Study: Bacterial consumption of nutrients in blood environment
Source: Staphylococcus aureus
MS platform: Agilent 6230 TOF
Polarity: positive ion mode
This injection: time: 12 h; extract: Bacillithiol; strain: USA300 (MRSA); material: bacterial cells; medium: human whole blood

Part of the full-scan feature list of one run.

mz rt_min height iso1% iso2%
326.050 12.90 1.0e4 - -
145.005 12.90 9.8e3 - -
303.036 12.90 9.4e3 - -
311.953 12.90 8.5e3 - -
276.063 12.90 8.4e3 - -
228.100 12.92 3.7e4 - -
369.067 12.92 3.7e4 - -
126.102 12.92 3.7e4 - -
335.036 12.92 3.0e4 - -
235.080 12.92 2.0e4 - -
293.044 12.92 1.5e4 - -
170.065 12.92 1.4e4 - -
147.012 12.92 1.3e4 - -
648.374 12.92 1.2e4 67 -
234.184 12.92 1.1e4 - -
389.029 12.92 1.0e4 - -
317.044 12.92 9.0e3 - -
299.052 12.92 8.2e3 - -
226.983 12.92 8.0e3 - -
231.110 12.93 4.9e4 - -
116.527 12.93 3.2e4 - -
387.007 12.93 2.7e4 - -
193.078 12.93 2.3e4 - -
112.552 12.93 1.6e4 - -
200.033 12.93 1.3e4 - -
310.044 12.93 1.2e4 - -
188.057 12.93 1.1e4 - -
285.107 12.93 1.1e4 - -
237.010 12.93 1.1e4 - -
222.100 12.93 1.0e4 - -
181.985 12.93 1.0e4 - -
132.572 12.93 9.5e3 - -
352.976 12.93 8.8e3 - -
141.961 12.93 8.5e3 - -
372.025 12.93 8.2e3 - -
297.024 12.93 8.1e3 - -
141.104 12.95 5.0e4 - -
149.066 12.95 4.5e4 - -
175.024 12.95 3.2e4 - -
328.966 12.95 3.1e4 - -
